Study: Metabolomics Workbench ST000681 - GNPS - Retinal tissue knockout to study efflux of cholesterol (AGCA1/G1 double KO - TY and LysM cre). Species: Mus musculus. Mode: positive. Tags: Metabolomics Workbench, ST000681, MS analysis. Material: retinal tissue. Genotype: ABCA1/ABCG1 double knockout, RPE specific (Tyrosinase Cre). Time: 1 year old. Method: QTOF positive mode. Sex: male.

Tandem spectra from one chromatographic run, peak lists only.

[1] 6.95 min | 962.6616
Peak m/z	INTENSITY
962.664	999
832.583	223
184.074	149
774.600	141
790.536	135
649.516	37
790.634	27
734.574	19
745.591	16
747.496	16
773.514	10
605.550	8

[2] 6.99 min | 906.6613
Peak m/z	INTENSITY
752.558	999
389.305	475
848.614	348
611.538	197
364.262	142
906.663	128
363.289	44
184.074	42

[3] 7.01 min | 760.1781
Peak m/z	INTENSITY
184.074	999
185.076	111
742.630	33

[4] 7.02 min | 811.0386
Peak m/z	INTENSITY
770.599	999
629.547	461
184.073	228
760.638	80
770.529	33

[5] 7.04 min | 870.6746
Peak m/z	INTENSITY
816.641	999
812.614	969
760.580	612
184.074	166

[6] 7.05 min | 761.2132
Peak m/z	INTENSITY
702.545	999
339.291	980
184.074	765
313.275	321
364.262	295
561.524	281
185.077	173
390.277	138
266.284	55
186.078	53
279.267	46
684.534	30

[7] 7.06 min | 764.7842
Peak m/z	INTENSITY
184.074	999
185.076	353
186.078	194
762.604	121
762.173	84
125.001	41

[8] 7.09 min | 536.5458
Peak m/z	INTENSITY
265.272	999
264.269	603
266.276	459
518.521	191
283.283	158
253.274	89
284.286	86
282.279	67
252.271	65
254.275	60

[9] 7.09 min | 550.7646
Peak m/z	INTENSITY
536.532	999
265.272	663
264.268	402
266.277	326
283.283	93
518.523	89
284.285	60
253.273	56
282.282	50
506.533	32

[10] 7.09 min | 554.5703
Peak m/z	INTENSITY
536.531	999
265.273	333
264.269	205
266.276	178
518.522	104
283.283	51
253.273	33
284.286	32
534.526	32

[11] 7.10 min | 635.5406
Peak m/z	INTENSITY
536.533	999
265.273	534
635.540	478
264.270	335
266.275	315
534.522	173
554.546	137
518.523	103
307.300	80
283.285	71
253.272	50
282.280	42
284.286	40
252.270	35
516.514	30

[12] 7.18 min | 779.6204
Peak m/z	INTENSITY
638.558	999
579.538	113
637.556	82
728.562	61

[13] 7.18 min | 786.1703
Peak m/z	INTENSITY
638.561	999
779.580	582
184.073	420
637.557	72
185.076	47

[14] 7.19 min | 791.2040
Peak m/z	INTENSITY
184.074	999
786.655	396
185.076	328
186.078	212
638.555	77
779.581	54
785.654	44
789.107	44

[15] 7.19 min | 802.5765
Peak m/z	INTENSITY
791.627	999
790.619	240
184.074	167
802.565	157
185.077	76
186.078	38

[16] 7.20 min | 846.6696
Peak m/z	INTENSITY
788.615	999
846.669	249
838.634	185
184.073	150

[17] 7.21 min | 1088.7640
Peak m/z	INTENSITY
1088.770	999
788.618	586
184.074	112
846.666	88

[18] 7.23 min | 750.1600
Peak m/z	INTENSITY
279.115	999
605.313	797
223.052	558
271.206	303
297.126	212
335.178	200
343.088	177
215.144	161
241.064	146
493.192	139
361.098	129
305.035	98
609.528	82
417.157	79
437.130	77
243.175	75
147.117	71
159.080	69
549.256	66
707.496	65
225.068	64
287.024	60
213.165	59
205.042	56
399.149	53
381.066	50
147.020	46
281.130	40
193.041	39
197.133	35
199.148	35
211.053	33
361.275	33
159.022	33

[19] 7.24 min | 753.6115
Peak m/z	INTENSITY
362.278	999
361.274	917
612.544	685
392.293	678
393.297	629
485.287	120
735.551	113
484.283	87
203.180	58
307.300	54
611.539	54
308.303	50
294.316	48
751.162	47
295.319	44
269.227	43
467.333	36
270.230	35

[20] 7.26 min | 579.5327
Peak m/z	INTENSITY
579.535	999
515.410	706
329.215	303
143.017	220
149.024	212
532.441	153
301.142	118
561.538	59
161.026	28
253.252	26
279.157	26
347.232	24
561.572	24

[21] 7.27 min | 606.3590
Peak m/z	INTENSITY
336.181	999
279.115	930
280.118	845
335.177	785
272.210	546
550.257	477
271.206	433
223.052	393
494.195	287
224.055	236
297.126	224
215.143	201
298.129	180
343.087	174
216.147	171
344.090	149
241.063	147
604.391	135
244.178	101
362.100	98
438.132	97
243.175	96
493.193	95
579.538	93
213.164	92
214.168	92
361.097	86
242.067	79
159.081	78
400.152	75
193.042	74
549.254	74
418.164	73
354.192	68
225.068	66
305.035	62

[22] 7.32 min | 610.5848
Peak m/z	INTENSITY
608.326	999
535.333	431
610.589	101
281.123	63
280.117	62
336.181	37
59.064	34
337.183	33

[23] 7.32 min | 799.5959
Peak m/z	INTENSITY
605.552	999
658.575	362
758.574	311
184.074	250
740.634	91
656.571	79
657.573	57

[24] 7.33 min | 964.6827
Peak m/z	INTENSITY
818.569	999
805.677	766
964.680	600
184.073	165
760.585	160
677.549	137
775.529	76

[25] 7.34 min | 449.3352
Peak m/z	INTENSITY
149.025	999
391.286	175
59.064	133
167.035	96
279.163	67
449.341	47

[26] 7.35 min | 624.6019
Peak m/z	INTENSITY
624.606	999
264.271	443
59.064	222
548.543	169
282.282	81
252.271	57
530.532	35
566.556	16
284.301	14

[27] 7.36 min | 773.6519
Peak m/z	INTENSITY
773.642	999
631.569	990
632.572	517
184.075	269
756.562	177
748.588	126
607.558	92

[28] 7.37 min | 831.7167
Peak m/z	INTENSITY
802.633	999
184.074	566
655.567	260
796.584	227
776.611	75

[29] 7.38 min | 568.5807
Peak m/z	INTENSITY
550.547	999
265.272	326
264.268	208
266.275	166
532.534	90
283.283	47
284.284	31
253.271	30

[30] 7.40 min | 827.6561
Peak m/z	INTENSITY
827.653	999
820.589	787
679.568	784
762.595	212
663.493	140
768.590	92
644.597	56
784.534	53
771.510	28

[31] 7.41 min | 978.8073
Peak m/z	INTENSITY
588.533	999
827.654	846
978.813	593
827.577	430
820.587	260
679.568	199
413.267	194
768.586	125
644.596	80
784.536	76
663.501	35
771.518	34
762.606	33
686.562	31

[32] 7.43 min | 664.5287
Peak m/z	INTENSITY
658.541	999
313.275	948
623.501	419
641.512	284
385.273	178
311.238	107
293.227	69
549.495	49

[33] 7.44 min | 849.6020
Peak m/z	INTENSITY
664.500	999
849.598	835
699.570	330
679.471	232
658.539	162
762.602	155
699.503	80
748.617	73
791.627	60
623.504	54
679.359	44
184.074	42
313.275	37
601.515	34
679.534	32

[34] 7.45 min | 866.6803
Peak m/z	INTENSITY
849.594	999
866.669	744
588.533	548
664.499	497
699.570	214
762.603	176
184.074	131
679.470	114
748.626	90
658.540	74
791.623	54
301.142	37
681.584	35
784.582	31

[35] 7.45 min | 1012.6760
Peak m/z	INTENSITY
1012.679	999
866.660	639
588.531	320
849.599	275
664.498	104
953.606	90
699.570	47
762.599	44
184.074	41
829.608	36
679.469	33
748.616	30
681.581	25
791.627	23
658.548	22
699.507	20

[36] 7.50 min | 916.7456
Peak m/z	INTENSITY
840.646	999
916.740	620
655.565	112
184.073	90
309.279	87
826.578	87
804.596	66

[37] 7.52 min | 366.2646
Peak m/z	INTENSITY
88.114	999
301.143	687
149.024	140
366.259	59

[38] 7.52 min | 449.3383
Peak m/z	INTENSITY
301.142	999
59.063	978
449.334	222
366.267	168
149.023	106
279.092	46

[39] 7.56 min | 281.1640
Peak m/z	INTENSITY
149.024	999
151.029	637
150.027	542
207.093	79
281.168	70
206.089	33

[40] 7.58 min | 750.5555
Peak m/z	INTENSITY
750.561	999
663.458	206
495.269	198
551.331	182
607.395	175
88.114	112
439.206	59
383.145	14
748.172	10
680.485	8
